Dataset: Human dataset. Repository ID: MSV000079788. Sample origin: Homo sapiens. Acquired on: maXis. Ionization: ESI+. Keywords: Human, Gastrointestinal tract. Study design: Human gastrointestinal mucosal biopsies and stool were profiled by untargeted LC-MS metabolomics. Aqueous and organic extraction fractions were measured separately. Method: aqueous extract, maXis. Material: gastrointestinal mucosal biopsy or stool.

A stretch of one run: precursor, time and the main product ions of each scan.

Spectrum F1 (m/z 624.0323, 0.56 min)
475.991 : 3%, 477.987 : 4%, 540.004 : 11%, 558.015 : 4%, 622.029 : 100%

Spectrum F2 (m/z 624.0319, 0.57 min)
475.992 : 3%, 477.986 : 4%, 540.003 : 13%, 558.013 : 4%, 622.028 : 100%

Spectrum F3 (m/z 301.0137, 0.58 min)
107.060 : 11%, 108.067 : 16%, 158.070 : 4%, 159.079 : 3%, 169.061 : 11%, 170.068 : 9%, 184.071 : 3%, 185.081 : 48%, 186.088 : 100%, 187.090 : 10%, 204.030 : 15%, 205.035 : 5%, 219.039 : 7%, 221.056 : 53%, 222.061 : 6%, 223.053 : 15%

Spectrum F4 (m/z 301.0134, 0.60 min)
107.058 : 15%, 108.067 : 21%, 159.079 : 6%, 169.061 : 9%, 170.068 : 4%, 185.080 : 55%, 186.087 : 100%, 187.092 : 6%, 204.030 : 20%, 206.029 : 7%, 219.041 : 8%, 220.048 : 3%, 221.057 : 52%, 222.059 : 11%, 223.054 : 18%

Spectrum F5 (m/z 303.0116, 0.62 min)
102.090 : 3%, 107.060 : 12%, 108.067 : 25%, 158.069 : 5%, 159.078 : 5%, 168.057 : 3%, 169.062 : 10%, 184.073 : 4%, 185.080 : 59%, 186.087 : 100%, 187.091 : 21%, 204.030 : 12%, 205.035 : 5%, 206.029 : 5%, 207.029 : 4%, 219.040 : 9%, 220.048 : 4%, 221.056 : 46%, 222.060 : 13%, 223.054 : 31%, 224.054 : 3%

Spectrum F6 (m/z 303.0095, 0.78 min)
107.058 : 15%, 108.067 : 28%, 121.034 : 3%, 146.069 : 5%, 158.065 : 5%, 159.076 : 12%, 169.060 : 9%, 170.065 : 4%, 173.867 : 3%, 184.075 : 5%, 185.080 : 63%, 185.110 : 4%, 186.088 : 100%, 187.089 : 17%, 191.881 : 4%, 204.031 : 19%, 205.033 : 4%, 219.044 : 6%, 221.056 : 45%, 222.057 : 14%, 223.055 : 16%, 224.054 : 4%

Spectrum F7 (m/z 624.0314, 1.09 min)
393.968 : 3%, 475.991 : 3%, 477.987 : 5%, 540.004 : 13%, 558.014 : 4%, 622.029 : 100%

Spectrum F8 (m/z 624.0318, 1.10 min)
393.969 : 3%, 477.986 : 5%, 540.004 : 11%, 558.015 : 4%, 622.029 : 100%

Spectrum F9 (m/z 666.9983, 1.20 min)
475.989 : 4%, 540.006 : 12%, 558.016 : 4%, 622.027 : 100%, 622.133 : 4%, 623.028 : 13%, 624.032 : 3%

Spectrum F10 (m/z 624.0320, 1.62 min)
475.993 : 3%, 477.987 : 5%, 540.004 : 13%, 558.014 : 4%, 622.029 : 100%

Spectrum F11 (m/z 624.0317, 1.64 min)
393.968 : 3%, 477.987 : 5%, 540.004 : 12%, 558.015 : 4%, 622.029 : 100%

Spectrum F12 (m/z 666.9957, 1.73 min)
477.985 : 3%, 540.003 : 12%, 622.026 : 100%, 622.110 : 8%, 623.029 : 21%, 624.022 : 4%

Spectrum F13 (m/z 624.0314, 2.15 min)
477.987 : 5%, 540.005 : 11%, 558.013 : 4%, 622.029 : 100%

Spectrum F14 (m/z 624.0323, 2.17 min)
393.968 : 4%, 475.992 : 3%, 477.987 : 5%, 540.004 : 12%, 558.015 : 5%, 622.028 : 100%

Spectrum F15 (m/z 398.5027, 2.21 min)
113.961 : 15%, 115.959 : 100%, 116.959 : 14%, 133.969 : 19%, 146.002 : 11%, 157.966 : 12%, 227.922 : 14%, 243.933 : 12%, 247.932 : 19%, 269.936 : 11%, 280.922 : 11%, 310.999 : 11%, 311.948 : 15%, 327.151 : 14%, 331.952 : 23%, 333.956 : 11%, 334.926 : 12%, 336.993 : 14%, 351.954 : 11%, 353.953 : 33%, 373.961 : 13%, 393.969 : 23%

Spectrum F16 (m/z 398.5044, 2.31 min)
115.958 : 100%, 117.957 : 15%, 125.993 : 17%, 133.968 : 31%, 141.091 : 12%, 167.936 : 15%, 186.962 : 12%, 220.859 : 18%, 245.951 : 12%, 247.929 : 18%, 268.925 : 15%, 269.933 : 20%, 295.970 : 19%, 298.971 : 12%, 311.941 : 21%, 313.201 : 13%, 316.984 : 21%, 338.995 : 14%, 374.957 : 14%, 375.958 : 14%, 388.962 : 12%, 393.973 : 26%

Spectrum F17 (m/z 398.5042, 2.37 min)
113.963 : 28%, 115.958 : 100%, 116.961 : 12%, 117.959 : 10%, 201.973 : 9%, 217.918 : 11%, 229.922 : 11%, 241.992 : 10%, 243.938 : 11%, 254.921 : 11%, 289.942 : 11%, 290.924 : 11%, 291.939 : 10%, 303.183 : 11%, 307.943 : 14%, 316.983 : 18%, 331.948 : 10%, 332.960 : 10%, 333.948 : 13%, 353.960 : 13%, 394.949 : 10%, 395.956 : 17%

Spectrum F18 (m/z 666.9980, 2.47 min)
415.976 : 3%, 475.998 : 4%, 477.989 : 6%, 519.997 : 3%, 540.007 : 14%, 558.032 : 4%, 602.021 : 5%, 622.028 : 100%, 622.115 : 5%, 623.036 : 20%

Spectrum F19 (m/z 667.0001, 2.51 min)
212.176 : 3%, 373.965 : 3%, 455.982 : 6%, 477.584 : 4%, 477.997 : 4%, 519.913 : 3%, 540.004 : 12%, 602.018 : 6%, 622.026 : 100%, 622.154 : 5%, 623.028 : 17%, 624.035 : 5%

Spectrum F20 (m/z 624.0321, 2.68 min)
475.991 : 3%, 477.988 : 5%, 540.004 : 13%, 558.014 : 4%, 622.029 : 100%

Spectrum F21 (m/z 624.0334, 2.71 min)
393.968 : 3%, 475.991 : 3%, 477.987 : 5%, 540.005 : 12%, 558.016 : 4%, 622.029 : 100%

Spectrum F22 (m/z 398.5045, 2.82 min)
113.960 : 25%, 115.959 : 100%, 131.974 : 22%, 133.968 : 28%, 148.989 : 15%, 159.968 : 17%, 167.956 : 21%, 206.967 : 22%, 212.910 : 22%, 229.920 : 23%, 245.910 : 16%, 267.942 : 26%, 298.970 : 19%, 305.951 : 15%, 305.983 : 24%, 313.939 : 17%, 324.822 : 16%, 333.942 : 23%, 334.925 : 17%, 355.953 : 16%, 373.959 : 26%, 374.016 : 15%

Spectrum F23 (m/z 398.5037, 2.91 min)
115.959 : 100%, 122.990 : 15%, 133.968 : 27%, 165.951 : 16%, 171.952 : 15%, 245.932 : 24%, 247.927 : 17%, 248.913 : 15%, 248.983 : 15%, 254.929 : 15%, 265.973 : 14%, 267.942 : 16%, 269.939 : 15%, 270.944 : 15%, 288.929 : 14%, 290.932 : 17%, 311.948 : 19%, 316.980 : 15%, 331.951 : 16%, 350.957 : 20%, 355.949 : 22%, 373.964 : 17%

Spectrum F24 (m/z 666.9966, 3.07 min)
191.972 : 3%, 250.964 : 3%, 304.996 : 3%, 320.145 : 3%, 331.954 : 3%, 393.963 : 4%, 394.032 : 3%, 394.363 : 4%, 415.975 : 7%, 416.739 : 3%, 455.992 : 4%, 475.994 : 4%, 477.980 : 4%, 496.304 : 4%, 540.004 : 11%, 558.016 : 3%, 602.020 : 3%, 620.991 : 3%, 622.026 : 100%, 623.026 : 10%, 638.980 : 4%, 639.492 : 4%

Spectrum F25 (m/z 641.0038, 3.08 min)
52.965 : 18%, 178.958 : 13%, 234.086 : 13%, 281.962 : 12%, 295.230 : 13%, 308.977 : 14%, 337.176 : 13%, 338.004 : 19%, 339.014 : 21%, 395.118 : 15%, 411.843 : 12%, 470.434 : 13%, 487.777 : 15%, 523.067 : 13%, 526.118 : 13%, 540.003 : 18%, 542.007 : 21%, 572.093 : 12%, 582.005 : 12%, 602.020 : 100%, 603.127 : 16%, 637.974 : 14%

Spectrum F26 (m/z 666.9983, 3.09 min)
373.969 : 4%, 413.981 : 8%, 425.165 : 3%, 437.189 : 4%, 455.984 : 4%, 475.989 : 4%, 477.986 : 7%, 540.002 : 10%, 599.671 : 3%, 603.025 : 4%, 621.489 : 3%, 622.025 : 100%, 623.034 : 15%, 624.046 : 5%

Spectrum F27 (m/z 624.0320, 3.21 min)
477.988 : 4%, 540.004 : 12%, 558.014 : 5%, 622.029 : 100%

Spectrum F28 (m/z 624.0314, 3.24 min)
393.968 : 4%, 455.984 : 3%, 475.992 : 3%, 477.987 : 5%, 540.004 : 12%, 558.014 : 5%, 622.029 : 100%

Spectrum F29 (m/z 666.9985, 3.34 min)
106.054 : 4%, 227.980 : 4%, 255.230 : 4%, 290.949 : 4%, 331.947 : 5%, 351.955 : 4%, 413.980 : 4%, 415.989 : 4%, 419.833 : 3%, 436.898 : 4%, 444.480 : 3%, 462.231 : 4%, 494.795 : 4%, 540.009 : 10%, 541.124 : 3%, 558.012 : 10%, 558.312 : 4%, 600.167 : 4%, 622.027 : 100%, 623.032 : 23%, 624.031 : 5%, 646.996 : 5%

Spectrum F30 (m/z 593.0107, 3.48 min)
295.189 : 3%, 307.001 : 100%, 308.004 : 23%, 308.996 : 52%, 310.002 : 6%, 310.984 : 4%, 322.979 : 4%

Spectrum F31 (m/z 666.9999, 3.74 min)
125.992 : 4%, 128.028 : 4%, 289.946 : 4%, 291.943 : 4%, 297.866 : 4%, 339.160 : 4%, 351.956 : 4%, 385.844 : 4%, 413.980 : 4%, 455.994 : 4%, 462.740 : 6%, 471.949 : 4%, 475.991 : 5%, 477.986 : 11%, 499.805 : 4%, 540.000 : 10%, 543.263 : 4%, 567.779 : 7%, 582.390 : 4%, 606.824 : 4%, 622.029 : 100%, 623.030 : 11%

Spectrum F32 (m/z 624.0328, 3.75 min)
393.968 : 4%, 475.991 : 4%, 477.987 : 6%, 540.004 : 14%, 558.015 : 5%, 622.028 : 100%

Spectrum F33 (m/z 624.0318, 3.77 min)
393.969 : 3%, 475.992 : 4%, 477.988 : 5%, 540.005 : 13%, 558.015 : 4%, 622.029 : 100%

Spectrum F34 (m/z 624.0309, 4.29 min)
393.969 : 4%, 475.992 : 3%, 477.988 : 5%, 540.005 : 12%, 558.015 : 4%, 622.029 : 100%

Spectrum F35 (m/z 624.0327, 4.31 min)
393.969 : 4%, 475.993 : 3%, 477.988 : 5%, 540.004 : 13%, 558.013 : 5%, 622.029 : 100%

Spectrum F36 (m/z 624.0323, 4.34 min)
393.969 : 4%, 475.992 : 3%, 477.987 : 5%, 540.005 : 12%, 558.016 : 5%, 622.029 : 100%

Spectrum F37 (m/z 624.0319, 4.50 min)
393.970 : 3%, 455.986 : 3%, 475.991 : 3%, 477.987 : 6%, 540.004 : 12%, 558.014 : 4%, 622.028 : 100%

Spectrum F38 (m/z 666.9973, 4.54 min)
254.767 : 3%, 351.968 : 4%, 393.975 : 4%, 455.977 : 7%, 468.466 : 4%, 476.117 : 5%, 477.979 : 7%, 479.000 : 4%, 492.830 : 3%, 518.038 : 4%, 529.118 : 5%, 540.008 : 13%, 558.013 : 10%, 559.020 : 3%, 583.835 : 3%, 595.827 : 3%, 602.025 : 5%, 622.026 : 100%, 622.868 : 3%, 623.027 : 24%, 624.030 : 4%, 629.443 : 4%

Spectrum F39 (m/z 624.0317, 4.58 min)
393.969 : 5%, 455.985 : 3%, 475.992 : 4%, 477.988 : 6%, 540.005 : 14%, 558.016 : 5%, 622.028 : 100%

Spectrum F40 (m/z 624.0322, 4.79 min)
393.968 : 4%, 455.984 : 3%, 475.991 : 4%, 477.988 : 7%, 540.005 : 14%, 558.015 : 5%, 622.029 : 100%

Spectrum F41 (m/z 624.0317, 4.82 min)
393.968 : 3%, 475.991 : 4%, 477.987 : 5%, 540.005 : 11%, 558.015 : 4%, 622.029 : 100%, 624.035 : 4%

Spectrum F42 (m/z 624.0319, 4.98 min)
393.969 : 4%, 475.991 : 4%, 477.987 : 5%, 540.005 : 12%, 558.016 : 5%, 622.029 : 100%

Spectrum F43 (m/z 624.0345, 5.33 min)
393.967 : 4%, 415.969 : 3%, 455.985 : 4%, 475.991 : 4%, 477.987 : 7%, 540.005 : 17%, 558.014 : 5%, 622.029 : 100%

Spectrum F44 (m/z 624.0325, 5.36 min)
393.969 : 3%, 477.987 : 5%, 540.004 : 13%, 558.016 : 5%, 622.029 : 100%, 624.031 : 3%

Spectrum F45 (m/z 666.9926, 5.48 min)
158.962 : 4%, 205.902 : 3%, 215.105 : 3%, 287.019 : 3%, 372.824 : 3%, 393.964 : 4%, 427.928 : 3%, 477.987 : 5%, 482.012 : 3%, 540.001 : 11%, 558.609 : 3%, 602.021 : 6%, 622.026 : 100%, 623.029 : 14%, 624.034 : 5%, 625.067 : 3%

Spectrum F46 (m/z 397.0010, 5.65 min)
115.956 : 32%, 133.062 : 12%, 134.072 : 10%, 168.055 : 18%, 169.061 : 29%, 169.089 : 12%, 185.059 : 11%, 204.030 : 100%, 205.036 : 10%, 206.027 : 28%, 207.030 : 13%, 220.025 : 94%, 222.024 : 14%, 247.933 : 10%, 261.847 : 10%, 267.993 : 22%, 289.948 : 10%, 301.086 : 11%, 322.904 : 10%, 337.202 : 11%, 352.024 : 12%, 397.003 : 15%

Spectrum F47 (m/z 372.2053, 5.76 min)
97.988 : 6%, 120.978 : 6%, 168.954 : 9%, 229.918 : 9%, 230.949 : 7%, 238.149 : 6%, 247.927 : 8%, 271.933 : 7%, 276.981 : 6%, 288.986 : 6%, 292.915 : 6%, 307.926 : 7%, 309.953 : 6%, 315.161 : 6%, 316.151 : 9%, 331.178 : 28%, 331.952 : 6%, 332.182 : 7%, 344.211 : 8%, 356.169 : 6%, 357.191 : 6%, 372.205 : 100%

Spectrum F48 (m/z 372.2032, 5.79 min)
151.073 : 13%, 194.940 : 18%, 210.949 : 14%, 212.921 : 14%, 236.997 : 14%, 241.041 : 15%, 247.937 : 13%, 254.926 : 18%, 267.165 : 13%, 288.979 : 13%, 290.990 : 16%, 313.202 : 16%, 313.938 : 21%, 314.939 : 14%, 316.129 : 14%, 317.997 : 13%, 331.187 : 34%, 331.962 : 13%, 352.957 : 13%, 355.948 : 15%, 356.172 : 14%, 372.204 : 100%

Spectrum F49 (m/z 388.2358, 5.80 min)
113.968 : 16%, 115.956 : 15%, 120.083 : 11%, 138.984 : 13%, 168.862 : 15%, 179.168 : 11%, 200.113 : 14%, 201.039 : 14%, 218.033 : 11%, 234.881 : 11%, 247.932 : 11%, 249.867 : 12%, 264.847 : 12%, 270.908 : 12%, 274.960 : 11%, 285.172 : 12%, 293.137 : 12%, 319.968 : 13%, 372.212 : 14%, 373.214 : 14%, 385.754 : 12%, 388.236 : 100%

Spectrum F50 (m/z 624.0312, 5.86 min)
393.969 : 4%, 475.991 : 4%, 477.987 : 6%, 540.005 : 13%, 558.014 : 5%, 622.028 : 100%

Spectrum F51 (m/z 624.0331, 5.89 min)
393.969 : 4%, 415.969 : 3%, 455.984 : 3%, 475.992 : 3%, 477.987 : 7%, 540.005 : 15%, 558.015 : 5%, 622.029 : 100%

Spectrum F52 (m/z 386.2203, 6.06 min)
121.089 : 4%, 156.024 : 4%, 184.943 : 3%, 206.127 : 5%, 211.863 : 4%, 229.065 : 4%, 237.138 : 5%, 251.163 : 5%, 252.166 : 4%, 259.987 : 4%, 265.149 : 4%, 265.996 : 4%, 284.143 : 4%, 287.993 : 4%, 339.219 : 4%, 345.195 : 23%, 346.195 : 4%, 356.215 : 4%, 370.193 : 6%, 371.191 : 14%, 384.412 : 4%, 386.221 : 100%

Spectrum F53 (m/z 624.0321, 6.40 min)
393.968 : 4%, 455.985 : 3%, 477.987 : 6%, 540.004 : 15%, 558.015 : 4%, 622.029 : 100%

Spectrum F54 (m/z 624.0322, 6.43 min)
393.970 : 3%, 475.991 : 4%, 477.989 : 6%, 540.005 : 12%, 558.015 : 4%, 622.029 : 100%

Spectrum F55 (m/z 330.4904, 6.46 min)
130.921 : 38%, 132.938 : 53%, 160.908 : 41%, 166.944 : 90%, 168.970 : 48%, 175.015 : 39%, 176.934 : 38%, 179.009 : 37%, 184.919 : 41%, 184.957 : 37%, 194.938 : 100%, 211.143 : 40%, 217.068 : 39%, 253.066 : 36%, 263.908 : 38%, 264.087 : 38%, 265.096 : 38%, 285.868 : 41%, 286.137 : 43%, 314.171 : 37%, 325.019 : 43%, 325.302 : 36%

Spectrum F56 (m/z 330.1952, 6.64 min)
97.994 : 7%, 140.893 : 7%, 141.003 : 9%, 158.928 : 10%, 160.936 : 7%, 176.935 : 7%, 179.933 : 7%, 182.090 : 8%, 184.956 : 14%, 192.943 : 8%, 194.936 : 11%, 217.961 : 7%, 223.125 : 8%, 232.874 : 8%, 241.943 : 8%, 271.863 : 8%, 287.152 : 7%, 314.166 : 8%, 315.173 : 31%, 316.170 : 8%, 317.181 : 13%, 330.196 : 100%

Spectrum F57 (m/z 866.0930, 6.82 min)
110.069 : 7%, 120.077 : 7%, 143.119 : 6%, 144.090 : 8%, 159.091 : 7%, 181.124 : 6%, 191.084 : 9%, 212.092 : 7%, 224.151 : 6%, 233.129 : 8%, 245.077 : 100%, 253.109 : 7%, 269.170 : 7%, 271.134 : 11%, 303.045 : 6%, 344.117 : 10%, 360.100 : 7%, 396.158 : 8%, 415.240 : 7%, 622.027 : 9%, 631.326 : 6%, 644.004 : 13%

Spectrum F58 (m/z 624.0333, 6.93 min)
393.968 : 4%, 455.985 : 4%, 475.991 : 4%, 477.987 : 5%, 540.004 : 14%, 558.015 : 5%, 622.029 : 100%

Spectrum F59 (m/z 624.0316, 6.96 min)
393.969 : 3%, 455.985 : 3%, 475.992 : 4%, 477.987 : 6%, 540.005 : 13%, 558.014 : 4%, 622.029 : 100%

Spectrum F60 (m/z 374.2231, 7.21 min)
149.947 : 8%, 158.930 : 7%, 169.933 : 6%, 201.022 : 6%, 212.912 : 14%, 228.875 : 6%, 235.899 : 7%, 237.833 : 7%, 239.058 : 6%, 243.951 : 8%, 245.933 : 7%, 251.161 : 6%, 258.982 : 9%, 278.174 : 6%, 300.145 : 7%, 317.013 : 8%, 327.141 : 7%, 327.249 : 8%, 345.165 : 7%, 358.190 : 23%, 359.195 : 13%, 374.220 : 100%

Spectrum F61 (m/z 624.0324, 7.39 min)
393.969 : 4%, 475.991 : 3%, 477.987 : 5%, 540.005 : 12%, 558.016 : 5%, 622.029 : 100%

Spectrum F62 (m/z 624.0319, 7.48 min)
393.970 : 4%, 455.985 : 3%, 475.993 : 3%, 477.986 : 6%, 540.004 : 14%, 558.014 : 5%, 622.028 : 100%

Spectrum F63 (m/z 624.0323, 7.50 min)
393.970 : 4%, 455.985 : 4%, 475.992 : 4%, 477.987 : 6%, 540.005 : 13%, 558.015 : 5%, 622.029 : 100%
